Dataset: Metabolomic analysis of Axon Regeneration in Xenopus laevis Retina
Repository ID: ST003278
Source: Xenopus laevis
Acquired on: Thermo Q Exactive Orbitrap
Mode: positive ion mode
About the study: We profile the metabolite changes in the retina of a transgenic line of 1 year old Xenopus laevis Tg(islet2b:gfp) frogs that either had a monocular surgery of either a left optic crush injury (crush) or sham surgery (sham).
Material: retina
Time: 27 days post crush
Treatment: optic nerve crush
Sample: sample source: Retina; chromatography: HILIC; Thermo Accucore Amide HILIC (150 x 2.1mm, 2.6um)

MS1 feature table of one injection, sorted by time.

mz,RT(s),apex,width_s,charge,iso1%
102.1279,210,1.7e6,4,-,-
532.3827,210,1.7e6,4,-,-
378.1967,210,1.7e6,4,-,-
182.1898,210,1.7e6,4,-,-
127.1228,210,1.6e6,4,-,-
313.1974,210,1.6e6,4,1,16
87.0920,210,1.5e6,4,-,-
300.2006,210,1.4e6,4,1,12
153.1382,210,1.4e6,4,-,-
97.0762,210,1.4e6,4,-,-
331.2078,210,1.3e6,4,-,-
349.1820,210,1.3e6,4,-,-
69.0453,210,1.3e6,4,-,-
318.2780,210,1.3e6,4,-,-
203.1748,210,1.2e6,6,-,-
240.1797,210,1.2e6,4,-,-
215.1248,210,1.1e6,6,-,-
296.2938,210,1.1e6,6,-,-
308.2420,210,1.1e6,4,-,-
132.1016,210,1.1e6,7,-,-
242.2834,210,1.1e6,4,1,15
312.2885,210,1.0e6,4,-,-
328.2318,210,1.0e6,4,-,-
371.0909,210,9.9e5,4,-,-
258.2782,210,9.7e5,4,-,-
488.3564,210,9.6e5,4,-,-
296.2422,210,9.4e5,4,-,-
393.2081,210,9.4e5,7,1,20
336.2731,210,9.2e5,4,-,-
81.0451,210,8.3e5,4,-,-
114.1277,210,8.3e5,4,-,-
144.9818,210,8.2e5,5,-,-
368.4239,210,7.8e5,7,-,-
493.3117,210,7.8e5,4,1,33
116.1069,210,7.7e5,4,-,-
255.1558,210,7.3e5,6,-,-
173.0780,210,7.1e5,4,-,-
101.1075,210,7.0e5,4,-,-
101.1156,210,6.9e5,4,-,-
95.0606,210,6.4e5,4,-,-
387.0858,210,6.4e5,7,-,-
119.1178,210,6.3e5,7,-,-
250.2005,210,6.3e5,4,-,-
566.3435,210,6.0e5,4,1,37
212.1486,210,5.9e5,4,-,-
520.3311,210,5.5e5,7,-,-
495.0886,210,5.4e5,4,-,-
129.1384,210,5.3e5,7,-,-
361.1451,210,5.2e5,4,-,-
374.3404,210,5.1e5,5,-,-
195.1222,210,5.1e5,7,-,-
123.0789,210,4.8e5,4,-,-
268.2109,210,4.8e5,7,-,-
597.3379,210,4.8e5,4,-,-
312.3614,210,4.6e5,9,-,-
449.2858,210,4.6e5,8,-,-
155.1538,210,4.5e5,4,-,-
350.1656,210,4.5e5,7,-,-
365.1560,210,4.4e5,6,-,-
272.2938,210,4.4e5,8,-,-
405.0520,210,4.3e5,7,-,-
230.2471,210,4.3e5,7,-,-
338.2597,210,4.2e5,7,-,-
71.0820,210,4.2e5,4,-,-
272.2574,210,4.1e5,5,-,-
581.3640,210,4.1e5,9,-,-
698.4221,210,4.1e5,4,-,-
403.1922,210,4.1e5,4,-,-
122.0963,210,4.0e5,4,-,-
202.1796,210,3.9e5,7,-,-
321.1298,210,3.9e5,5,-,-
553.3118,210,3.9e5,5,-,-
389.2560,210,3.9e5,4,-,-
144.1379,210,3.8e5,12,-,-
278.2317,210,3.8e5,7,-,-
641.3638,210,3.7e5,6,-,-
228.2315,210,3.7e5,7,-,-
511.0839,210,3.6e5,8,-,-
177.1381,210,3.6e5,6,-,-
391.1920,210,3.5e5,8,-,-
200.2003,210,3.5e5,6,-,-
130.0860,210,3.4e5,5,-,-
709.4903,210,3.4e5,4,-,-
90.0916,210,3.4e5,4,-,-
278.0663,210,3.4e5,3,-,-
481.2605,210,3.3e5,9,-,-
334.2859,210,3.2e5,7,-,-
571.2991,210,3.1e5,6,-,-
286.2729,210,3.1e5,6,-,-
162.1272,210,3.0e5,8,-,-
138.0910,210,3.0e5,6,-,-
165.1382,210,2.9e5,8,-,-
536.3634,210,2.9e5,6,-,-
350.3253,210,2.9e5,5,-,-
84.0641,210,2.8e5,7,-,-
239.1481,210,2.8e5,4,-,-
186.1847,210,2.8e5,12,-,-
163.1225,210,2.8e5,6,-,-
428.3357,210,2.8e5,7,-,-
209.1643,210,2.7e5,6,-,-
433.2822,210,2.7e5,8,-,-
354.2836,210,2.7e5,4,-,-
276.2679,210,2.7e5,12,-,-
99.0555,210,2.7e5,6,-,-
400.3044,210,2.5e5,6,-,-
538.3413,210,2.5e5,7,-,-
368.2879,210,2.4e5,6,-,-
796.5391,210,2.4e5,8,-,-
238.1906,210,2.3e5,6,-,-
389.2496,210,2.3e5,7,-,-
136.1117,210,2.3e5,6,-,-
116.1433,210,2.2e5,5,-,-
192.1224,210,2.2e5,7,-,-
425.2856,210,2.1e5,6,-,-
340.3929,210,2.1e5,7,-,-
388.2527,213,1.8e6,7,-,-
155.1174,213,1.7e6,3,-,-
576.4088,213,1.5e6,7,1,38
432.2789,213,1.4e6,4,-,-
620.4348,213,1.3e6,4,1,39
329.3151,213,1.3e6,6,-,-
476.3051,213,1.1e6,4,-,-
664.4609,213,1.1e6,4,1,44
193.1331,213,1.0e6,4,-,-
270.2783,213,1.0e6,6,-,-
326.3771,213,9.8e5,4,1,26
79.9902,213,9.1e5,4,-,-
256.2626,213,8.6e5,5,-,-
279.0832,213,8.4e5,4,-,-
148.0964,213,7.7e5,3,-,-
316.3201,213,7.4e5,4,-,-
115.1230,213,7.3e5,5,-,-
372.2579,213,7.2e5,4,-,-
708.4870,213,7.1e5,4,-,-
143.1175,213,6.9e5,6,-,-
348.3249,213,6.8e5,7,-,-
610.3698,213,6.0e5,7,-,-
183.1618,213,5.8e5,3,-,-
437.2343,213,5.5e5,7,-,-
444.3304,213,5.4e5,4,-,-
158.1535,213,5.3e5,7,-,-
270.3146,213,5.3e5,4,-,-
330.3143,213,5.3e5,7,-,-
251.1845,213,5.2e5,8,-,-
654.3957,213,5.2e5,4,-,-
537.3379,213,5.1e5,8,-,-
472.3617,213,5.0e5,7,-,-
522.3176,213,4.8e5,4,-,-
416.2840,213,4.8e5,4,1,3
366.2910,213,4.8e5,6,-,-
222.1693,213,4.7e5,8,-,-
379.2002,213,4.6e5,6,-,-
625.3902,213,4.4e5,5,-,-
315.3076,213,4.4e5,9,-,-
533.3859,213,4.4e5,8,-,-
159.1124,213,4.2e5,8,-,-
564.3573,213,4.2e5,5,-,-
527.2729,213,4.1e5,7,-,-
212.2003,213,4.0e5,5,-,-
516.3880,213,4.0e5,4,-,-
479.0941,213,3.9e5,8,-,-
172.1691,213,3.8e5,8,-,-
752.5136,213,3.7e5,4,1,52
164.0913,213,3.5e5,7,-,-
252.1433,213,3.5e5,7,-,-
181.1694,213,3.4e5,4,-,-
300.3080,213,3.3e5,6,-,-
453.2080,213,3.2e5,6,-,-
286.3094,213,3.1e5,5,-,-
685.3901,213,3.1e5,9,-,-
389.1762,213,3.1e5,8,-,-
483.2470,213,3.0e5,5,-,-
669.4162,213,3.0e5,5,-,-
417.2076,213,3.0e5,12,-,-
615.3248,213,2.9e5,7,-,-
166.1222,213,2.9e5,8,-,-
340.3199,213,2.8e5,5,-,-
326.2526,213,2.7e5,8,-,-
375.1608,213,2.6e5,8,-,-
157.1696,213,2.6e5,6,-,-
176.1429,213,2.6e5,10,-,-
489.3598,213,2.6e5,5,-,-
287.3402,213,2.4e5,7,-,-
407.0487,213,2.3e5,6,-,-
128.1432,213,2.3e5,6,-,-
560.4141,213,2.3e5,5,-,-
278.5680,213,2.3e5,6,-,-
249.1955,213,2.3e5,6,-,-
568.3404,213,2.2e5,8,-,-
321.2914,213,2.2e5,6,-,-
460.3100,213,2.2e5,6,-,-
408.2437,213,2.1e5,7,-,-
294.2265,213,2.1e5,5,-,-
183.1932,213,2.1e5,5,-,-
590.4244,213,2.0e5,6,-,-
87.6957,215,2.6e5,7,-,-
301.2839,216,8.0e5,6,1,19
100.1123,224,2.1e6,4,-,-
329.3151,224,1.7e6,4,1,19
83.0608,224,1.4e6,4,1,4
332.3300,224,1.2e6,4,1,26
105.0425,224,9.7e5,4,1,3
102.0915,224,7.9e5,4,-,-
298.3095,224,7.5e5,4,1,19
352.1813,224,7.1e5,4,1,25
87.0920,224,4.5e5,4,-,-
302.2873,224,4.3e5,5,1,9
88.1124,224,4.0e5,4,-,-
300.3251,224,3.2e5,4,-,-
305.3022,224,2.6e5,4,-,-
282.3146,224,2.3e5,4,1,16
146.1172,224,2.3e5,4,-,-
286.3369,224,2.3e5,4,-,-
324.1501,224,2.2e5,4,1,23
318.2912,224,2.1e5,4,1,20
88.1124,231,2.0e6,4,1,5
97.0762,231,1.9e6,4,1,5
146.1171,231,1.9e6,4,1,9
139.1226,231,1.7e6,4,1,9
87.0920,231,1.7e6,4,1,3
300.3249,231,1.5e6,4,1,20
282.3144,231,1.4e6,4,1,19
102.1279,231,1.3e6,4,1,6
263.0879,231,1.3e6,4,1,18
360.3610,231,1.2e6,4,1,27
195.1486,231,1.2e6,4,1,8
167.1537,231,1.1e6,4,1,10
155.1174,231,1.1e6,4,1,7
118.1225,231,9.6e5,4,-,-
105.1104,231,9.2e5,4,-,-
353.1440,231,8.9e5,4,1,29
130.1587,231,8.8e5,4,1,9
318.2910,231,8.5e5,4,1,19
273.1661,231,8.4e5,4,1,11
101.1156,231,8.2e5,4,-,-
196.2054,231,7.9e5,4,1,12
233.2004,231,7.9e5,4,1,15
324.1499,231,7.8e5,4,1,28
158.1535,231,7.5e5,4,1,8
217.1039,231,7.4e5,4,1,11
285.2889,231,7.1e5,4,1,16
127.1227,231,7.0e5,4,-,-
143.1175,231,6.5e5,4,-,-
378.1967,231,6.4e5,4,1,27
344.2266,231,6.0e5,4,1,16
576.4085,231,5.9e5,4,1,35
532.3826,231,5.8e5,4,1,25
277.1130,231,5.7e5,4,1,20
153.1381,231,5.7e5,4,1,8
388.2526,231,5.6e5,4,1,20
69.0453,231,5.6e5,4,-,-
305.1559,231,5.6e5,4,1,15
182.1898,231,5.5e5,4,1,18
81.0451,231,5.5e5,4,-,-
261.1299,231,5.4e5,4,-,-
95.0606,231,5.3e5,4,-,-
118.0861,231,5.3e5,4,-,-
193.1330,231,5.2e5,4,-,-
313.3200,231,5.2e5,4,1,16
208.1173,231,5.0e5,4,-,-
313.1973,231,4.9e5,4,1,15
620.4347,231,4.8e5,4,1,41
337.1451,231,4.8e5,4,1,22
346.3091,231,4.6e5,4,1,23
240.1797,231,4.5e5,4,1,11
183.1617,231,4.5e5,4,-,-
308.2420,231,4.5e5,4,1,15
432.2788,231,4.4e5,4,1,25
203.1747,231,4.3e5,4,-,-
166.1222,231,4.3e5,4,-,-
114.1277,231,4.3e5,4,-,-
664.4607,231,4.1e5,4,1,35
123.0789,231,4.1e5,4,-,-
300.2006,231,4.0e5,4,1,11
331.2077,231,4.0e5,4,1,15
228.2678,231,3.9e5,4,-,-
101.1075,231,3.9e5,4,-,-
271.2734,231,3.9e5,4,1,15
488.3564,231,3.7e5,4,1,23
314.3040,231,3.6e5,4,1,22
349.1819,231,3.5e5,4,-,-
129.1020,231,3.5e5,4,-,-
210.1594,231,3.4e5,4,-,-
115.1229,231,3.4e5,4,1,9
336.2731,231,3.4e5,4,1,23
328.2317,231,3.3e5,4,1,19
299.3046,231,3.1e5,4,1,7
312.2884,231,3.1e5,4,-,-
296.2936,231,3.1e5,4,-,-
116.1069,231,3.0e5,4,-,-
144.9817,231,2.9e5,4,-,-
476.3049,231,2.8e5,4,1,30
296.2422,231,2.8e5,4,1,16
371.0908,231,2.8e5,4,1,18
215.1246,231,2.7e5,4,-,-
318.2779,231,2.7e5,4,1,27
148.0963,231,2.7e5,4,-,-
155.1440,231,2.6e5,5,-,-
250.2005,231,2.6e5,4,-,-
326.3769,231,2.5e5,4,-,-
368.4236,231,2.5e5,4,1,22
493.3116,231,2.5e5,4,-,-
708.4868,231,2.5e5,4,1,49
212.1485,231,2.4e5,4,-,-
159.1123,231,2.4e5,4,-,-
222.1693,231,2.3e5,4,-,-
144.1379,231,2.3e5,4,-,-
196.1438,231,2.3e5,4,-,-
348.3248,231,2.2e5,4,-,-
270.2782,231,2.2e5,5,-,-
610.3694,231,2.2e5,4,1,25
164.0912,231,2.1e5,4,-,-
389.1762,231,2.1e5,4,-,-
303.2908,231,2.1e5,4,-,-
242.2833,231,2.1e5,4,-,-
132.1016,231,2.1e5,4,-,-
210.1329,231,2.1e5,4,-,-
387.0856,231,2.1e5,4,-,-
111.0917,237,1.3e6,10,-,-
88.1124,239,1.1e6,6,-,-
102.1278,239,8.1e5,5,-,-
79.9901,239,3.6e5,6,-,-
87.1001,239,3.3e5,6,-,-
298.3093,241,2.3e6,5,1,21
97.0762,241,2.0e6,5,-,-
279.0923,241,1.8e6,5,1,20
146.1171,241,1.8e6,4,1,6
352.1812,241,1.7e6,5,1,22
158.1535,241,1.4e6,4,1,10
139.1226,241,1.2e6,5,-,-
141.1382,241,1.2e6,6,1,8
282.3145,241,1.1e6,5,1,16
87.0920,241,1.1e6,6,-,-
102.1279,241,1.1e6,3,-,-
129.1020,241,9.4e5,4,-,-
167.1538,241,9.4e5,4,1,13
263.0880,241,9.1e5,5,1,19
300.3250,241,8.3e5,5,1,25
360.3611,241,7.4e5,5,1,24
273.1662,241,6.8e5,4,1,12
217.1040,241,6.7e5,4,-,-
155.1174,241,6.7e5,5,1,6
143.1175,241,6.4e5,4,-,-
353.1441,241,6.3e5,8,1,25
130.1588,241,6.0e5,5,-,-
208.1173,241,5.9e5,4,-,-
196.2054,241,5.9e5,7,1,18
127.1228,241,5.8e5,4,-,-
318.2911,241,5.6e5,5,-,-
118.0862,241,5.5e5,4,-,-
195.1486,241,5.4e5,4,-,-
233.2005,241,4.9e5,5,-,-
153.1382,241,4.6e5,7,1,8
285.2890,241,4.5e5,5,1,19
337.1451,241,4.2e5,4,1,24
95.0606,241,4.2e5,6,-,-
277.1131,241,4.1e5,5,-,-
305.1559,241,4.1e5,5,-,-
182.1898,241,4.1e5,6,-,-
313.1973,241,4.0e5,5,-,-
182.1283,241,3.9e5,4,-,-
166.1222,241,3.9e5,5,-,-
344.2267,241,3.8e5,6,-,-
193.1330,241,3.8e5,5,1,13
261.1299,241,3.7e5,4,-,-
168.1126,241,3.7e5,4,-,-
114.1277,241,3.4e5,5,1,8
324.1500,241,3.3e5,5,-,-
81.0451,241,3.3e5,5,-,-
388.2527,241,3.3e5,7,-,-
203.1748,241,3.2e5,5,-,-
346.3091,241,3.2e5,5,-,-
300.2006,241,3.1e5,5,-,-
331.2078,241,3.1e5,5,-,-
183.1617,241,3.0e5,5,-,-
123.0789,241,2.9e5,5,-,-
378.1967,241,2.8e5,6,-,-
240.1797,241,2.8e5,5,1,14
313.3201,241,2.7e5,5,-,-
144.1379,241,2.7e5,5,-,-
228.2679,241,2.6e5,5,1,12
141.1018,241,2.6e5,4,-,-
296.2937,241,2.5e5,4,1,26
271.2735,241,2.5e5,5,-,-
210.1329,241,2.5e5,5,-,-
308.2420,241,2.5e5,6,-,-
116.1069,241,2.4e5,5,-,-
69.0453,241,2.4e5,5,-,-
144.9817,241,2.4e5,4,-,-
215.1247,241,2.3e5,4,-,-
349.1820,241,2.3e5,7,-,-
164.0913,241,2.2e5,5,-,-
148.0964,241,2.2e5,5,-,-
196.1439,241,2.2e5,5,-,-
210.1594,241,2.2e5,6,-,-
328.2318,241,2.1e5,5,-,-
336.2732,241,2.1e5,5,-,-
312.2885,241,2.1e5,5,1,18
196.2055,249,2.3e6,4,1,15
273.1664,249,2.2e6,4,1,16
